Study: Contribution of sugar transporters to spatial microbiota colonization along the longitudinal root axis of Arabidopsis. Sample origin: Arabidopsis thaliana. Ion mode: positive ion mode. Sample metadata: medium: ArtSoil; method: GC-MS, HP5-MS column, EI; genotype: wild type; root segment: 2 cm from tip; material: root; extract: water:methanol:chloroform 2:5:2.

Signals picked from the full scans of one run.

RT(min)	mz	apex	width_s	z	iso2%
15.87	227.069	3.2e4	2	1	-
15.98	217.111	6.1e4	5	1	10
15.99	361.174	5.5e4	1	1	15
16.11	305.147	5.3e5	2	1	14
16.11	217.111	4.4e5	2	1	8
16.11	318.155	3.1e5	2	-	-
16.11	191.095	2.4e5	2	1	8
16.11	319.158	1.3e5	2	-	-
16.11	265.115	1.0e5	2	1	13
16.11	204.103	7.5e4	2	-	-
16.11	433.211	6.4e4	2	1	18
16.11	320.156	5.2e4	2	1	7
16.11	133.050	4.2e4	2	1	9
16.11	149.057	3.9e4	2	-	-
16.11	367.166	3.9e4	2	1	19
16.11	129.074	3.7e4	2	-	-
16.11	507.234	3.0e4	2	1	29
16.11	291.131	2.9e4	2	1	-
16.11	393.182	2.6e4	2	1	20
16.12	73.049	4.1e5	2	1	-
16.12	147.068	3.0e5	2	1	-
16.12	432.207	8.3e4	2	-	-
16.12	221.088	6.0e4	3	1	12
16.12	103.059	2.9e4	2	1	-
16.14	355.076	8.7e4	2	1	23
16.14	281.056	3.7e4	2	1	18
16.29	361.174	7.9e4	2	1	15
16.29	73.048	1.1e5	2	-	-
16.29	217.110	3.2e4	2	1	10
16.31	319.163	3.9e4	2	1	15
16.37	316.147	3.0e4	2	1	12
16.37	217.096	2.5e4	2	1	6
16.52	319.162	2.9e4	2	1	15
16.74	73.048	6.2e4	6	-	-
16.74	79.050	3.7e4	1	-	-
16.74	67.055	3.3e4	2	-	-
16.74	81.071	3.2e4	2	-	-
16.74	337.261	3.2e4	1	1	-
16.74	129.039	2.3e4	5	-	-
16.77	117.039	2.6e4	3	1	6
16.79	79.051	4.5e4	1	-	-
16.86	357.176	1.5e5	2	1	10
16.93	117.039	3.0e5	2	1	4
16.93	341.293	1.8e5	2	1	7
16.93	129.039	1.2e5	2	1	-
16.93	145.070	3.0e4	2	1	-
16.93	75.028	1.7e5	2	1	-
16.93	356.316	2.7e4	2	1	9
16.97	73.048	2.0e5	2	1	-
16.97	299.076	1.4e5	2	1	13
16.97	342.155	1.2e5	2	-	-
16.97	211.004	8.3e4	2	1	9
16.97	227.036	8.1e4	2	1	8
16.97	315.107	8.0e4	2	1	-
16.97	587.202	5.3e4	2	1	29
16.97	343.158	5.0e4	2	-	-
16.97	243.124	3.1e4	2	-	-
16.97	407.099	3.1e4	2	1	19
16.97	398.122	2.5e4	2	1	16
16.97	422.122	4.0e4	2	1	17
16.97	243.117	3.2e4	1	1	11
17.17	73.048	6.4e4	2	1	-
17.17	221.087	3.4e4	2	1	12
17.17	429.094	7.8e4	2	1	28
17.17	355.074	6.5e4	2	1	22
17.17	281.054	3.3e4	2	1	20
17.79	73.048	8.7e4	2	1	-
17.79	387.147	6.8e4	2	1	21
17.79	299.076	5.2e4	2	1	14
18.12	429.096	7.6e4	2	1	28
18.12	281.056	7.5e4	2	1	17
18.12	355.076	6.6e4	2	1	22
18.12	221.088	5.1e4	2	1	12
18.12	503.116	4.2e4	2	1	36
18.12	341.024	2.8e4	2	1	23
18.12	207.037	2.3e4	2	1	15
18.12	73.048	1.1e5	2	1	-
18.43	318.155	2.4e4	2	1	15
18.99	361.174	3.5e4	2	1	18
18.99	217.111	5.3e4	2	1	11
19.00	73.048	1.1e5	3	1	-
19.01	355.076	1.4e5	2	1	22
19.01	281.056	9.1e4	2	1	18
19.01	221.088	7.6e4	2	1	12
19.01	503.116	4.1e4	2	1	38
19.01	207.037	3.5e4	2	1	16
19.01	341.024	3.4e4	2	1	22
19.01	429.096	7.6e4	2	1	28
19.84	364.337	2.9e4	1	1	-
19.84	361.177	7.8e6	2	-	-
19.84	73.049	3.2e6	2	1	-
19.84	362.178	3.1e6	2	-	-
19.84	217.112	2.2e6	2	1	10
19.84	437.212	2.1e6	2	1	23
19.84	363.175	1.6e6	2	1	7
19.84	169.072	1.3e6	2	1	6
19.84	147.069	1.1e6	2	1	-
19.84	271.124	1.0e6	2	1	11
19.84	243.128	7.0e5	2	1	-
19.84	451.226	4.9e5	2	1	21
19.84	319.164	4.7e5	2	1	15
19.84	129.074	4.1e5	2	-	-
19.84	191.095	3.8e5	2	1	8
19.84	103.059	2.9e5	2	1	4
19.84	129.038	2.7e5	2	-	-
19.84	331.163	2.7e5	2	1	20
19.84	257.107	2.1e5	2	1	-
19.84	230.119	2.0e5	2	-	-
19.84	149.055	2.0e5	2	-	-
19.84	75.035	1.9e5	2	-	-
19.84	189.080	1.8e5	2	1	-
19.84	204.103	1.7e5	2	-	-
19.84	450.219	1.5e5	2	-	-
19.84	245.116	1.4e5	2	-	-
19.84	229.112	1.3e5	2	-	-
19.84	157.071	1.3e5	2	1	11
19.84	347.158	1.3e5	2	1	17
19.84	117.039	1.2e5	2	1	9
19.84	205.109	1.1e5	2	-	-
19.84	133.017	1.1e5	2	-	-
19.84	143.056	1.0e5	2	1	-
19.84	155.078	9.3e4	2	-	-
19.84	215.096	9.1e4	2	1	-
19.84	133.049	8.9e4	2	-	-
19.84	305.148	8.7e4	2	-	-
19.84	231.113	8.7e4	2	-	-
19.84	345.144	8.6e4	2	1	-
19.84	291.131	6.7e4	2	-	-
19.84	81.035	6.1e4	2	1	-
19.84	203.092	5.8e4	2	-	-
19.84	435.195	5.7e4	2	-	-
19.84	259.117	5.7e4	2	1	9
19.84	227.131	5.7e4	2	-	-
19.84	69.035	5.5e4	2	-	-
19.84	131.045	5.4e4	2	-	-
19.84	183.054	4.9e4	2	1	27
19.84	130.069	4.7e4	2	-	-
19.84	306.151	4.4e4	2	-	-
19.84	241.111	4.2e4	2	-	-
19.84	293.144	4.0e4	2	1	-
19.84	109.031	3.8e4	2	1	39
19.84	89.043	3.6e4	2	1	-
19.84	317.149	3.5e4	2	-	-
19.84	199.081	3.5e4	2	1	-
19.84	220.109	3.3e4	2	-	-
19.84	153.075	3.2e4	2	-	-
19.84	255.093	3.2e4	2	-	-
19.84	247.119	3.1e4	2	1	11
19.84	246.115	3.1e4	2	-	-
19.84	436.198	3.0e4	2	-	-
19.84	232.112	3.0e4	2	-	-
19.84	303.165	2.9e4	2	-	-
19.84	113.044	2.9e4	2	-	-
19.84	101.043	2.7e4	2	-	-
19.84	139.060	2.7e4	2	-	-
19.84	150.054	2.7e4	2	-	-
19.84	233.107	2.7e4	2	-	-
19.84	206.107	2.6e4	2	-	-
19.84	181.071	2.5e4	2	-	-
19.84	221.090	1.9e5	2	-	-
19.84	207.038	6.9e4	2	-	-
19.84	222.090	4.1e4	2	-	-
19.84	223.086	2.5e4	2	-	-
19.85	355.077	1.8e5	2	1	23
19.85	429.097	1.6e5	2	1	29
19.85	281.056	1.2e5	2	1	17
19.85	341.025	5.0e4	2	1	22
19.85	503.116	4.1e4	2	1	36
19.85	295.112	3.3e4	2	-	-
20.46	361.174	8.3e4	2	1	15
20.46	191.094	3.1e4	2	1	10
20.55	204.102	2.9e4	2	1	9
20.55	361.173	2.7e4	2	1	16
20.63	355.075	1.1e5	2	1	22
20.63	429.095	1.0e5	2	1	28
20.63	281.056	9.4e4	2	1	17
20.63	73.048	9.2e4	2	1	-
20.63	221.088	7.5e4	2	1	12
20.63	503.114	4.3e4	2	1	36
20.63	341.024	3.6e4	2	1	22
21.36	355.075	7.8e4	2	1	24
21.36	281.055	7.6e4	2	1	17
21.36	429.094	6.5e4	2	1	29
21.36	221.087	5.4e4	2	1	12
21.36	341.023	3.1e4	3	1	23
21.36	503.114	2.8e4	2	1	36
21.50	204.103	7.1e4	2	1	8
21.51	217.109	4.2e4	2	1	11
21.51	191.095	2.8e4	2	1	9
21.84	73.048	1.3e5	2	1	-
21.84	324.162	7.6e4	1	1	10
21.84	361.173	6.2e4	2	1	15
21.84	217.101	4.5e4	2	1	13
21.84	450.216	2.3e4	2	1	22
21.88	204.103	3.9e5	2	1	8
21.88	191.094	5.8e4	2	1	10
21.89	217.109	6.2e4	2	1	10
22.04	355.075	5.6e4	2	1	23
22.04	429.094	4.9e4	2	1	27
22.04	221.087	3.9e4	2	1	14
